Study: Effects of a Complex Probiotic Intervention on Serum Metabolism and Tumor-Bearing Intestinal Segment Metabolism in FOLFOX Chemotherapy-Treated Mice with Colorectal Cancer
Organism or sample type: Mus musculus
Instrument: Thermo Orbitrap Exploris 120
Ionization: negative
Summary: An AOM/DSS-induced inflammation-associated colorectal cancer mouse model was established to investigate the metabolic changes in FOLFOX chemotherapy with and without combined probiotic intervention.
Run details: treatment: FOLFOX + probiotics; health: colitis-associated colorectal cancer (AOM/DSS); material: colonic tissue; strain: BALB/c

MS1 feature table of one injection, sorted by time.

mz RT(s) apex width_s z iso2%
479.276 39 4.8e5 28 - -
634.865 39 3.6e5 6 2 -
82.505 39 2.4e5 5 - -
82.281 39 2.3e5 5 - -
165.040 39 2.3e5 3 - -
416.228 39 1.9e5 5 - -
715.509 40 1.0e6 9 - -
953.548 40 9.3e5 11 - -
814.559 40 7.6e5 5 1 -
712.490 40 3.5e5 9 1 -
387.193 40 3.2e5 7 - -
515.266 40 2.9e5 7 - -
505.255 40 2.7e5 5 - -
91.066 40 2.5e5 7 - -
874.541 40 2.2e5 3 - -
633.859 40 2.2e5 5 - -
241.045 40 1.7e5 28 - -
957.582 40 1.3e6 11 - -
819.548 40 9.0e5 11 - -
157.086 40 6.3e5 7 - -
891.570 40 4.4e5 7 - -
101.060 40 4.3e5 5 - -
383.242 40 4.0e5 5 - -
125.060 40 3.3e5 3 - -
481.255 40 3.3e5 9 - -
804.569 40 2.5e5 7 1 -
890.537 40 2.4e5 11 - -
88.064 40 2.1e5 7 - -
153.981 40 1.8e5 22 - -
968.589 40 1.7e5 24 - -
227.066 41 1.5e6 3 - -
542.258 41 8.8e5 7 1 -
290.062 41 7.2e5 3 - -
287.087 41 6.1e5 3 - -
119.036 41 4.6e5 3 - -
87.045 41 2.4e5 5 - -
114.936 41 2.4e5 17 - -
103.035 41 2.2e5 36 - -
268.030 42 8.8e5 24 - -
251.015 42 6.8e5 24 - -
350.144 42 3.5e5 5 - -
525.231 42 3.1e5 11 - -
935.592 42 2.2e5 4 - -
133.050 42 2.0e5 3 - -
209.988 42 1.8e5 13 - -
262.069 42 1.6e5 4 - -
180.033 42 1.2e6 6 - -
789.507 42 9.3e5 4 - -
931.568 42 7.2e5 10 - -
933.585 42 6.9e5 11 - -
905.549 42 4.9e5 8 - -
982.565 42 4.7e5 17 - -
932.549 42 4.7e5 11 - -
793.537 42 4.0e5 8 - -
501.287 42 4.0e5 9 - -
294.045 42 3.4e5 8 - -
494.273 42 2.4e5 11 - -
277.019 42 2.2e5 4 - -
918.570 42 2.0e5 13 - -
718.527 42 1.9e5 9 - -
295.029 42 1.7e5 11 - -
267.232 42 1.6e5 4 - -
295.226 42 1.6e5 11 - -
688.490 42 1.6e5 7 - -
703.543 42 1.5e5 4 - -
239.076 42 1.1e5 9 - -
225.112 43 1.3e6 6 1 -
151.060 43 1.3e6 5 - -
820.558 43 5.1e5 11 - -
367.098 43 3.2e5 7 - -
191.013 43 2.8e5 7 - -
381.124 43 2.8e5 5 - -
907.574 43 2.7e5 13 - -
163.112 43 2.6e5 4 - -
908.546 43 2.4e5 12 - -
470.274 43 2.4e5 12 - -
370.076 43 2.3e5 5 - -
698.313 43 2.0e5 5 - -
446.274 43 1.9e5 11 - -
700.330 43 1.9e5 5 - -
399.128 43 1.4e5 4 - -
74.024 43 1.3e5 23 - -
250.056 44 1.2e6 17 - -
511.303 44 8.8e5 10 1 -
322.113 44 2.7e5 7 - -
465.302 44 2.6e5 25 - -
474.305 44 2.3e5 11 - -
624.518 44 2.0e5 5 - -
116.035 44 1.6e5 24 - -
241.216 44 1.5e5 24 - -
130.014 44 1.0e6 20 - -
162.040 44 6.2e5 13 - -
112.003 44 3.9e5 25 - -
148.033 44 2.8e5 16 - -
279.079 44 2.7e5 7 - -
906.531 44 2.5e5 9 - -
417.138 44 2.0e5 7 - -
120.020 44 1.6e5 26 - -
118.014 45 1.3e6 17 - -
433.217 45 7.1e5 3 - -
293.050 45 4.8e5 8 - -
472.289 45 3.8e5 10 - -
416.154 45 3.6e5 7 - -
892.552 45 3.3e5 17 1 -
87.005 45 3.0e5 11 - -
416.191 45 3.0e5 3 - -
701.311 45 2.5e5 10 - -
280.066 45 2.2e5 16 - -
91.055 45 1.9e5 11 - -
289.066 45 1.9e5 6 - -
229.012 45 1.6e5 7 - -
921.582 45 1.3e5 7 - -
235.034 45 1.2e5 16 - -
236.019 45 1.2e5 4 - -
205.028 46 1.1e6 24 - -
183.015 46 6.8e5 18 - -
942.571 46 6.5e5 22 - -
934.562 46 6.1e5 17 1 -
949.612 46 5.5e5 8 1 -
320.097 46 4.3e5 16 - -
947.597 46 4.1e5 9 - -
128.035 46 3.4e5 24 - -
249.062 46 3.4e5 5 - -
699.295 46 2.9e5 8 - -
975.628 46 2.6e5 9 1 46
543.240 46 2.5e5 9 - -
306.082 46 2.3e5 18 - -
971.598 46 2.1e5 9 - -
113.991 46 2.0e5 20 - -
303.071 46 1.9e5 16 - -
170.996 46 1.9e5 4 - -
455.263 46 1.3e5 4 - -
909.552 46 1.2e5 7 - -
958.565 46 9.2e5 20 1 20
923.598 46 4.4e5 12 - -
932.585 46 4.3e5 13 - -
260.040 46 3.8e5 7 - -
87.005 46 3.8e5 8 - -
72.993 46 3.4e5 27 - -
363.049 46 3.3e5 5 - -
346.040 46 3.3e5 11 - -
872.591 46 2.3e5 11 1 -
936.578 46 2.0e5 14 - -
944.582 46 1.9e5 11 - -
192.022 46 1.9e5 19 - -
253.013 46 1.8e5 18 - -
271.041 46 1.7e5 11 - -
973.610 46 1.6e5 5 - -
172.024 47 8.1e5 10 - -
363.066 47 4.4e5 8 - -
192.039 47 3.4e5 11 - -
846.580 47 3.2e5 7 - -
169.011 47 3.1e5 10 - -
314.017 47 2.1e5 18 - -
154.014 47 2.0e5 13 - -
674.313 47 1.5e5 11 - -
88.004 48 1.1e6 24 - -
484.274 48 8.4e5 15 - -
83.013 48 8.1e5 20 - -
87.011 48 4.3e5 9 - -
980.546 48 3.2e5 13 - -
354.081 48 2.8e5 15 - -
484.216 48 2.4e5 15 - -
668.302 48 1.6e5 9 - -
513.200 48 1.3e5 11 - -
179.988 48 1.2e5 20 - -
92.025 48 1.1e5 9 - -
87.011 48 6.4e5 7 - -
311.167 48 2.6e5 26 - -
924.599 48 2.3e5 15 - -
983.562 48 2.1e5 12 - -
1013.591 48 1.6e5 18 - -
304.028 48 1.6e5 20 - -
380.045 48 1.4e5 7 - -
999.624 48 1.3e5 9 - -
251.040 49 2.0e5 15 - -
312.002 49 1.8e5 11 - -
485.201 49 1.8e5 18 - -
370.230 49 1.6e5 5 - -
173.018 49 1.3e5 5 - -
116.934 49 1.2e5 5 - -
145.014 50 1.1e6 21 - -
415.178 50 8.4e5 3 - -
97.004 50 4.9e5 30 - -
906.573 50 3.2e5 24 - -
930.585 50 2.8e5 6 - -
355.065 50 2.8e5 16 - -
82.954 50 2.0e5 25 - -
290.051 50 1.6e5 18 - -
473.273 50 1.4e5 7 - -
85.004 50 1.4e5 20 - -
992.604 50 1.3e5 14 - -
981.534 50 1.3e5 4 - -
227.091 50 7.8e5 2 - -
143.071 50 5.5e5 3 - -
175.024 50 5.2e5 17 - -
307.066 50 2.6e5 15 - -
275.040 50 2.0e5 9 - -
94.029 50 2.0e5 18 - -
978.534 50 1.9e5 17 - -
287.003 50 1.2e5 9 - -
1014.592 50 1.2e5 11 - -
138.970 50 1.1e5 5 - -
383.045 51 1.1e6 15 1 -
315.001 51 7.1e5 15 - -
321.081 51 3.9e5 16 - -
210.043 51 3.5e5 8 - -
238.008 51 3.5e5 22 - -
567.297 51 3.2e5 3 - -
500.292 51 3.1e5 5 - -
305.011 51 2.2e5 11 - -
369.006 51 1.9e5 14 - -
263.040 51 1.5e5 16 - -
159.056 51 1.4e5 19 - -
145.086 51 1.4e5 5 - -
202.026 51 1.2e5 13 - -
154.025 52 1.3e6 5 - -
389.057 52 1.2e6 5 1 -
198.028 52 9.6e5 6 - -
471.240 52 8.6e5 3 1 -
675.296 52 4.8e5 13 1 -
956.605 52 3.2e5 5 - -
95.025 52 3.1e5 40 - -
121.999 52 2.7e5 5 - -
280.029 52 2.3e5 11 - -
954.591 52 1.7e5 3 - -
281.050 52 1.6e5 16 - -
190.007 52 1.6e5 23 - -
139.002 52 1.5e5 4 - -
982.622 52 1.5e5 3 - -
289.030 52 1.5e5 15 - -
386.032 52 1.4e5 13 - -
784.519 52 1.2e5 5 - -
381.029 52 7.0e5 16 - -
331.053 52 4.6e5 12 - -
282.008 52 2.7e5 5 - -
381.263 52 2.4e5 3 - -
292.030 52 1.8e5 15 - -
297.982 52 1.5e5 3 - -
410.055 52 1.1e5 4 - -
324.072 53 9.8e5 6 1 -
97.040 53 2.5e5 29 - -
339.038 53 2.5e5 16 - -
275.051 54 1.2e6 15 - -
257.077 54 5.9e5 5 - -
290.943 54 2.7e5 13 - -
320.072 54 2.3e5 4 - -
112.015 54 1.5e5 24 - -
759.516 54 1.3e5 21 - -
259.028 54 1.2e5 9 - -
288.928 54 1.1e5 11 - -
376.305 54 1.1e6 3 - -
391.284 54 8.9e5 4 1 -
309.081 54 3.8e5 7 - -
308.097 54 3.2e5 10 - -
323.087 54 2.8e5 7 - -
204.066 54 2.5e5 9 - -
291.071 54 1.7e5 7 - -
574.284 55 8.4e5 5 - -
575.266 55 7.5e5 4 1 -
557.258 55 5.8e5 4 1 -
271.075 55 3.2e5 3 - -
497.288 55 2.4e5 23 - -
96.009 55 2.0e5 31 - -
312.019 55 1.3e5 9 - -
446.238 56 8.0e5 4 1 -
255.011 56 2.4e5 12 - -
465.245 56 1.7e5 4 - -
485.276 56 1.6e5 15 - -
533.295 56 1.2e5 5 - -
179.038 56 1.1e5 7 - -
281.088 56 2.0e5 7 - -
784.519 56 1.5e5 15 - -
270.985 56 1.2e5 6 - -
258.024 57 1.2e6 14 - -
329.232 57 3.1e5 15 - -
142.020 57 2.2e5 17 - -
146.024 57 2.1e5 27 - -
413.162 57 2.0e5 9 - -
276.054 57 1.5e5 14 - -
145.050 57 1.5e5 4 - -
865.576 57 1.2e5 9 - -
294.178 57 1.2e5 11 - -
72.009 58 2.4e5 23 - -
351.055 58 1.1e5 7 - -
113.024 58 1.0e6 10 - -
84.009 58 5.1e5 15 - -
181.011 58 2.5e5 16 - -
166.014 58 2.0e5 19 - -
180.029 58 1.2e5 11 - -
131.034 59 1.0e6 8 - -
101.024 59 8.3e5 22 - -
202.071 59 4.8e5 5 - -
323.061 59 3.4e5 5 - -
143.991 59 3.3e5 14 - -
432.222 59 3.0e5 17 - -
340.087 59 3.0e5 9 - -
212.040 59 2.9e5 9 - -
272.038 59 2.7e5 17 - -
265.066 59 1.7e5 3 - -
263.077 59 1.4e5 3 - -
158.988 59 1.4e5 10 - -
368.082 59 1.3e5 5 - -
307.083 59 1.3e5 3 - -
234.061 59 1.1e5 5 - -
155.001 60 1.1e6 24 - -
217.002 60 8.9e5 16 - -
413.056 60 3.4e5 10 - -
144.030 60 3.2e5 24 - -
159.029 60 3.1e5 11 - -
287.610 60 2.4e5 23 - -
156.066 60 2.2e5 21 - -
235.973 60 2.0e5 18 - -
188.019 60 1.8e5 23 - -
196.985 60 1.8e5 17 - -
162.939 60 1.6e5 10 - -
239.076 60 1.3e5 10 - -
804.515 60 1.2e5 7 1 -
126.019 60 1.1e5 10 - -
190.050 60 1.1e5 9 - -
201.025 60 8.8e5 19 - -
203.022 60 1.3e5 11 - -
237.060 60 1.2e5 8 - -
366.132 61 2.0e5 7 - -
119.016 61 1.6e5 19 - -
641.088 61 1.2e5 15 - -
941.583 61 1.2e5 8 - -
219.977 61 1.1e5 7 - -
117.928 62 2.7e5 24 - -
892.605 62 1.5e5 7 - -
289.120 62 1.3e5 4 - -
182.988 62 1.2e5 16 - -
125.035 62 1.2e5 11 - -
92.025 62 1.1e5 8 - -
114.019 62 3.8e5 24 - -
123.901 62 1.7e5 41 - -
238.048 62 1.5e5 4 - -
119.034 62 1.4e5 9 - -
166.061 62 1.1e5 13 - -
209.066 63 1.2e6 4 - -
118.969 63 1.8e5 3 - -
132.946 63 1.5e5 3 - -
850.596 63 1.3e5 12 - -
116.972 64 4.1e5 4 - -
303.137 64 4.0e5 5 - -
288.618 64 3.5e5 7 - -
135.920 64 3.1e5 4 - -
186.983 64 1.8e5 3 - -
829.530 64 1.6e5 20 - -
813.538 64 1.5e5 7 - -
339.113 64 1.5e5 4 - -
317.017 64 1.4e5 3 - -
194.056 64 1.2e5 13 - -
180.016 64 1.2e5 10 - -
329.151 64 1.1e5 3 - -
119.946 64 8.1e5 4 - -
146.965 64 7.6e5 9 - -
243.008 64 6.6e5 7 - -
224.067 64 4.3e5 7 - -
236.092 64 3.7e5 5 - -
321.093 64 3.5e5 4 - -
872.586 64 3.3e5 7 1 -
121.943 64 3.2e5 4 - -
409.090 64 2.6e5 3 - -
244.022 64 2.5e5 5 - -
852.501 64 2.5e5 5 - -
134.047 64 2.4e5 5 - -
96.969 64 2.2e5 5 - -
485.090 64 1.8e5 5 - -
881.518 64 1.7e5 12 - -
226.972 64 1.5e5 9 - -
809.504 64 1.5e5 7 - -
258.054 64 1.4e5 5 - -
193.024 64 1.3e5 10 - -
214.020 64 1.2e5 4 - -
488.089 64 1.2e5 3 - -
370.230 64 1.2e5 5 - -
825.499 64 1.2e5 3 - -
196.001 64 1.1e5 3 - -
859.531 64 1.1e5 13 - -
776.557 65 7.3e5 7 1 -
737.533 65 5.3e5 9 1 -
884.534 65 4.0e5 15 1 -
868.560 65 3.1e5 13 - -
245.006 65 2.9e5 7 - -
314.063 65 2.6e5 4 - -
826.489 65 2.5e5 4 - -
226.976 65 2.5e5 5 - -
248.972 65 2.2e5 28 - -
842.465 65 2.1e5 4 - -
297.073 65 1.9e5 12 - -
248.034 65 1.9e5 28 - -
796.441 65 1.8e5 3 - -
276.028 65 1.8e5 4 - -
782.565 65 1.8e5 15 - -
854.503 65 1.8e5 4 - -
850.488 65 1.7e5 3 - -
779.577 65 1.6e5 12 - -
840.470 65 1.6e5 3 - -
855.502 65 1.6e5 8 - -
